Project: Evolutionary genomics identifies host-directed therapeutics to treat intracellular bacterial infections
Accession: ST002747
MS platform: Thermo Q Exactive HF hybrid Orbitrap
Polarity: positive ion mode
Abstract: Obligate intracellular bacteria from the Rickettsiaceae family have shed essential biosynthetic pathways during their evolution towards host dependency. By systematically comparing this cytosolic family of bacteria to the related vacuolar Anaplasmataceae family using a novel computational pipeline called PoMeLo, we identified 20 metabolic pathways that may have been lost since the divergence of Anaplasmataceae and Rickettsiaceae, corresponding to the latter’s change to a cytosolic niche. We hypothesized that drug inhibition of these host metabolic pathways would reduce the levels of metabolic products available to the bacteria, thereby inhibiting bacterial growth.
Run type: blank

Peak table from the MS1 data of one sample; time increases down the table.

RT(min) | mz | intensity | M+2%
4.69 | 877.2624 | 9.1e4 | 64
4.70 | 368.3889 | 2.4e5 | -
4.70 | 1052.3230 | 1.2e5 | -
4.70 | 448.3767 | 1.1e5 | -
4.71 | 777.5389 | 3.2e5 | -
4.71 | 799.5208 | 2.2e5 | -
4.71 | 426.3943 | 2.1e5 | -
4.71 | 809.5731 | 1.6e5 | -
4.71 | 443.4210 | 9.5e4 | -
4.72 | 471.4524 | 1.2e5 | -
4.72 | 527.5149 | 1.1e5 | -
4.72 | 1057.2780 | 8.1e4 | -
4.72 | 808.5697 | 3.3e5 | -
4.74 | 718.3164 | 1.3e5 | -
4.74 | 713.3611 | 9.4e4 | -
4.74 | 443.3595 | 7.9e4 | -
4.78 | 769.3874 | 9.3e4 | -
4.78 | 794.5485 | 8.3e4 | -
4.78 | 538.5197 | 8.0e4 | -
4.79 | 773.6018 | 7.6e4 | -
4.79 | 780.5129 | 1.7e5 | -
4.79 | 845.4868 | 9.9e4 | -
4.80 | 1501.1427 | 1.5e5 | -
4.80 | 716.3004 | 1.5e5 | -
4.80 | 785.5189 | 1.4e5 | -
4.80 | 802.4987 | 1.2e5 | -
4.80 | 615.4108 | 1.2e5 | -
4.81 | 871.5028 | 4.9e5 | 11
4.81 | 843.6818 | 3.8e5 | 12
4.81 | 711.3454 | 3.2e5 | -
4.81 | 763.5370 | 2.6e5 | -
4.81 | 854.5130 | 2.4e5 | -
4.81 | 922.5006 | 1.0e5 | -
4.81 | 956.4807 | 9.5e4 | -
4.81 | 781.4235 | 8.8e4 | -
4.81 | 752.3716 | 7.7e4 | -
4.81 | 1506.0968 | 3.9e5 | 47
4.81 | 787.6186 | 3.7e5 | 13
4.81 | 459.3543 | 3.7e5 | -
4.81 | 1528.0789 | 3.5e5 | 40
4.81 | 569.5414 | 3.4e5 | -
4.81 | 739.3768 | 3.1e5 | -
4.81 | 1550.0615 | 2.8e5 | 39
4.81 | 829.6658 | 2.7e5 | -
4.81 | 863.6348 | 1.9e5 | -
4.81 | 541.5307 | 1.6e5 | -
4.81 | 767.4078 | 1.3e5 | -
4.81 | 562.4024 | 1.2e5 | -
4.81 | 315.2312 | 1.2e5 | -
4.81 | 741.5557 | 1.2e5 | -
4.81 | 795.4391 | 8.9e4 | -
4.81 | 346.3330 | 8.4e4 | -
4.81 | 415.2116 | 8.2e4 | -
4.81 | 848.4947 | 8.1e4 | -
4.81 | 578.5219 | 7.9e4 | -
4.81 | 781.5177 | 7.9e4 | -
4.81 | 472.4115 | 7.7e4 | -
4.82 | 440.4101 | 2.6e5 | -
4.82 | 844.4840 | 2.0e5 | -
4.82 | 527.5148 | 1.9e5 | -
4.82 | 329.2469 | 1.9e5 | -
4.82 | 718.5385 | 1.5e5 | -
4.82 | 929.4611 | 1.1e5 | 53
4.82 | 635.5800 | 8.8e4 | -
4.82 | 385.3789 | 7.7e4 | -
4.82 | 832.5175 | 7.6e4 | -
4.82 | 301.7950 | 1.3e5 | -
4.82 | 666.6017 | 1.2e5 | -
4.82 | 549.4882 | 9.0e4 | -
4.82 | 287.1488 | 8.8e4 | -
4.83 | 460.3580 | 1.0e5 | -
4.83 | 485.4681 | 8.9e4 | -
4.83 | 820.7391 | 7.7e4 | -
4.84 | 412.4151 | 1.6e5 | -
4.85 | 725.5573 | 5.7e5 | 12
4.85 | 496.4729 | 9.4e4 | -
4.86 | 810.5347 | 1.2e5 | -
4.90 | 712.6091 | 1.8e5 | -
4.91 | 596.5619 | 9.5e4 | -
4.91 | 459.3544 | 4.2e5 | -
4.91 | 634.5776 | 2.1e5 | -
4.91 | 423.2832 | 2.0e5 | -
4.91 | 780.4024 | 1.6e5 | -
4.91 | 280.2636 | 1.4e5 | -
4.91 | 377.2293 | 1.3e5 | -
4.91 | 809.4171 | 1.3e5 | -
4.91 | 767.4078 | 1.1e5 | -
4.91 | 750.5591 | 9.5e4 | -
4.91 | 850.4465 | 8.8e4 | -
4.92 | 739.3769 | 2.8e5 | -
4.92 | 896.6046 | 2.0e5 | -
4.92 | 803.6190 | 1.6e5 | -
4.92 | 341.3051 | 1.5e5 | -
4.92 | 258.2794 | 1.4e5 | -
4.92 | 294.2064 | 1.3e5 | -
4.93 | 341.2436 | 4.8e5 | -
4.93 | 236.1679 | 4.4e5 | -
4.93 | 757.5582 | 3.0e5 | -
4.93 | 716.5585 | 2.4e5 | -
4.93 | 806.5699 | 1.9e5 | -
4.93 | 279.0934 | 1.1e5 | -
4.93 | 420.2595 | 1.1e5 | -
4.94 | 728.5216 | 5.7e5 | -
4.94 | 761.1306 | 5.5e5 | -
4.94 | 776.6028 | 4.8e5 | -
4.94 | 789.6081 | 3.4e5 | -
4.94 | 764.5912 | 3.2e5 | -
4.94 | 334.1991 | 2.7e5 | -
4.94 | 230.1753 | 2.7e5 | -
4.94 | 611.5446 | 2.5e5 | -
4.94 | 744.5538 | 2.3e5 | -
4.94 | 254.1727 | 2.0e5 | -
4.94 | 562.4834 | 1.9e5 | -
4.94 | 312.2170 | 1.8e5 | -
4.94 | 290.2691 | 1.8e5 | -
4.94 | 660.5568 | 1.7e5 | -
4.94 | 576.4178 | 1.7e5 | -
4.94 | 832.0968 | 1.7e5 | -
4.94 | 1171.9386 | 1.5e5 | -
4.94 | 594.5943 | 1.5e5 | -
4.94 | 790.1093 | 1.3e5 | -
4.94 | 642.6305 | 1.1e5 | -
4.94 | 301.7937 | 5.6e5 | -
4.94 | 818.5874 | 5.6e5 | 46
4.94 | 759.6233 | 5.1e5 | -
4.94 | 1129.4479 | 3.3e5 | -
4.94 | 738.2676 | 3.1e5 | -
4.94 | 755.5549 | 2.9e5 | -
4.94 | 1498.2647 | 2.6e5 | -
4.94 | 339.2894 | 2.4e5 | -
4.94 | 720.6378 | 2.2e5 | -
4.94 | 903.5646 | 2.1e5 | -
4.94 | 741.3911 | 2.1e5 | -
4.94 | 368.2283 | 1.9e5 | -
4.94 | 763.5312 | 1.9e5 | -
4.94 | 603.5097 | 1.7e5 | -
4.94 | 1226.8061 | 1.4e5 | -
4.94 | 527.4352 | 1.3e5 | -
4.94 | 298.2742 | 1.3e5 | -
4.94 | 494.3598 | 1.2e5 | -
4.94 | 311.2583 | 1.2e5 | -
4.94 | 363.1782 | 1.1e5 | -
4.94 | 529.4712 | 1.0e5 | -
4.94 | 460.2700 | 9.7e4 | -
4.95 | 301.7888 | 5.4e5 | -
4.95 | 790.5589 | 3.5e5 | -
4.95 | 736.6347 | 3.0e5 | -
4.95 | 803.1175 | 2.7e5 | -
4.95 | 507.4895 | 2.4e5 | -
4.95 | 692.5227 | 2.0e5 | -
4.95 | 608.6097 | 1.8e5 | -
4.95 | 690.5078 | 1.8e5 | -
4.95 | 788.5438 | 1.7e5 | -
4.95 | 930.5843 | 1.7e5 | -
4.95 | 302.3054 | 1.6e5 | -
4.95 | 664.4918 | 1.4e5 | -
4.95 | 822.5983 | 1.4e5 | -
4.95 | 460.3578 | 1.2e5 | -
4.95 | 718.5384 | 1.2e5 | -
4.95 | 313.2737 | 1.1e5 | -
4.95 | 295.1900 | 1.1e5 | -
4.95 | 328.3211 | 9.6e4 | -
4.96 | 610.5413 | 5.3e5 | -
4.96 | 494.5663 | 3.4e5 | -
4.96 | 832.5876 | 2.6e5 | -
4.96 | 488.4066 | 2.1e5 | -
4.96 | 393.4222 | 1.6e5 | -
4.96 | 565.5426 | 1.6e5 | -
4.96 | 844.6015 | 1.4e5 | -
4.96 | 549.4883 | 1.4e5 | -
4.96 | 632.6341 | 1.3e5 | -
4.96 | 615.4092 | 1.2e5 | -
4.96 | 762.5287 | 3.6e5 | -
4.96 | 613.5599 | 3.2e5 | -
4.96 | 577.5197 | 2.4e5 | -
4.96 | 729.5918 | 1.7e5 | -
4.96 | 627.5357 | 1.6e5 | -
4.96 | 1107.3628 | 1.6e5 | -
4.96 | 562.4025 | 1.5e5 | -
4.96 | 362.1942 | 1.5e5 | -
4.96 | 1066.3379 | 1.4e5 | -
4.96 | 364.2846 | 1.2e5 | -
4.96 | 343.2625 | 1.1e5 | -
4.97 | 369.3519 | 3.5e5 | -
4.97 | 603.5354 | 1.9e5 | -
4.97 | 325.2486 | 1.4e5 | -
4.97 | 442.4006 | 9.4e4 | -
4.98 | 904.5918 | 4.0e5 | -
4.99 | 1251.8396 | 2.1e5 | 43
4.99 | 1238.8413 | 8.1e4 | -
4.99 | 660.5931 | 8.0e4 | -
4.99 | 780.4033 | 1.8e5 | -
4.99 | 744.3307 | 1.0e5 | -
5.00 | 712.6091 | 1.5e5 | -
5.01 | 1231.7431 | 1.1e5 | -
5.01 | 1215.7687 | 2.2e5 | -
5.01 | 1210.8135 | 5.2e5 | 32
5.01 | 739.5985 | 4.1e5 | -
5.01 | 909.5478 | 1.1e5 | -
5.01 | 812.4948 | 9.6e4 | -
